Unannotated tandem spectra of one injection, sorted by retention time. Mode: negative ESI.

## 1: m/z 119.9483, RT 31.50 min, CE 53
mass        norm. int.
61.988      1.00

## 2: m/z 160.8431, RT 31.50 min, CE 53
mass        norm. int.
56.264      0.14
63.090      0.13
76.209      0.14
85.244      0.14
96.624      0.14
97.132      0.14
160.843     1.00

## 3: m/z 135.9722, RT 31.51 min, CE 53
mass        norm. int.
61.988      1.00
63.753      0.04
84.891      0.05
135.972     0.13

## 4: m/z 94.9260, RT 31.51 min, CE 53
mass        norm. int.
91.991      0.58
94.926      1.00

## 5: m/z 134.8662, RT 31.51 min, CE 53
mass        norm. int.
52.922      0.07
65.015      0.14
85.874      0.07
91.991      0.14
92.026      0.36
99.927      0.13
134.867     1.00

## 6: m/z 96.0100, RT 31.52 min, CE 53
mass        norm. int.
50.003      0.87
68.014      1.00
94.037      0.19
96.010      0.51

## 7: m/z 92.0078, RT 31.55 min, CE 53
mass        norm. int.
60.591      0.87
61.717      0.93
65.386      0.89
68.779      1.00
69.258      0.93
85.333      0.96

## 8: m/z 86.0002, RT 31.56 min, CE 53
mass        norm. int.
78.220      0.04
86.000      1.00

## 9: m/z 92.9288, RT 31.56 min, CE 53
mass        norm. int.
64.007      0.20
65.015      1.00
65.999      0.28
92.929      0.71

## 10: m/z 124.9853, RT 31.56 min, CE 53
mass        norm. int.
61.988      1.00
91.993      0.06
96.961      0.12

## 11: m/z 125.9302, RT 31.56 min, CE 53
mass        norm. int.
59.856      0.26
60.260      0.22
79.431      0.22
88.299      0.26
103.946     0.24
125.930     1.00

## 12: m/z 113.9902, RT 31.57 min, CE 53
mass        norm. int.
52.729      0.39
66.216      0.40
68.996      1.00
70.680      0.41
71.173      0.40
71.542      0.39

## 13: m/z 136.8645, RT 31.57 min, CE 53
mass        norm. int.
69.131      0.23
76.620      0.28
81.462      0.23
136.864     1.00

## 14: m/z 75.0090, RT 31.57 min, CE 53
mass        norm. int.
57.943      0.57
75.009      1.00

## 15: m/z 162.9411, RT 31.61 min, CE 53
mass        norm. int.
61.988      1.00
91.990      0.05

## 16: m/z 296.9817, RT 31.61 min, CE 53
mass        norm. int.
68.996      1.00
91.989      0.22
91.994      0.37
183.014     0.38
206.046     0.16
274.923     0.18

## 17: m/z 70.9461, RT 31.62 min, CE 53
mass        norm. int.
50.046      0.75
51.178      0.77
52.013      0.74
52.904      0.68
53.523      0.80
53.797      0.80
56.425      0.81
57.067      0.81
57.929      0.78
57.984      0.85
59.033      0.74
59.776      0.78
61.119      1.00
61.943      0.79
62.116      0.90
62.959      0.82
64.901      0.72
64.968      0.65
64.974      0.73
65.090      0.88
65.240      0.79
65.426      0.77
65.745      0.84
66.516      0.93
67.083      0.75
68.032      0.78
69.181      0.78

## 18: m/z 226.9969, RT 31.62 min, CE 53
mass        norm. int.
63.806      0.73
83.055      0.70
91.992      1.00
144.878     0.79
180.281     0.76

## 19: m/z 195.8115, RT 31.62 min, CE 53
mass        norm. int.
59.000      0.42
61.989      0.90
63.958      0.39
68.961      0.44
69.081      0.40
70.029      0.43
91.995      0.58
160.844     1.00
195.813     0.65

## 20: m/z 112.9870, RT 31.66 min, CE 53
mass        norm. int.
68.996      1.00
112.987     0.04

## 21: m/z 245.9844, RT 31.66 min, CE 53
mass        norm. int.
61.988      1.00

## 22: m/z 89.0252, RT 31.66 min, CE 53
mass        norm. int.
57.189      0.05
60.085      0.07
82.680      0.07
85.595      0.06
89.025      1.00

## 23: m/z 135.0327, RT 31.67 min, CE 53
mass        norm. int.
65.015      0.93
92.026      0.90
99.927      0.64
135.033     1.00

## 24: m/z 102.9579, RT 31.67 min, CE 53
mass        norm. int.
61.988      1.00
62.633      0.36
67.979      0.42
72.378      0.46
91.499      0.46
99.302      0.44

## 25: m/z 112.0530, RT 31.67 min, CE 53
mass        norm. int.
51.172      0.29
51.194      0.25
96.877      0.29
112.053     1.00

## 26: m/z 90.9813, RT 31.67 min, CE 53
mass        norm. int.
51.366      0.73
53.225      0.83
75.099      0.88
77.695      1.00

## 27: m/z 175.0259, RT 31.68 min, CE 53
mass        norm. int.
51.173      0.41
65.789      0.51
77.346      0.46
82.871      0.52
86.339      0.54
86.705      0.58
87.009      1.00
107.012     0.65
127.483     0.56

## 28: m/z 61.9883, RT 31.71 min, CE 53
mass        norm. int.
61.988      1.00

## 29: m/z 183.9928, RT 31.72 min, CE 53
mass        norm. int.
68.996      1.00
69.999      0.45
91.990      0.04
112.987     0.10
113.991     0.20

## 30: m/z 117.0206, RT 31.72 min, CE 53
mass        norm. int.
62.961      0.12
68.896      0.13
73.030      1.00
91.992      0.15
99.927      0.60
117.021     0.35

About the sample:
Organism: Mus musculus
MS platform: Thermo Q Exactive Orbitrap
Material: duodenum intestinal content
Time: 4 h after injection
Treatment: vehicle (saline)
Run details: chromatography: HILIC; Merck SeQuant ZIC-HILIC (150 x 2.1 mm, 5 µm); treatment group: Vehicle; sample source: Intestinal content
Project: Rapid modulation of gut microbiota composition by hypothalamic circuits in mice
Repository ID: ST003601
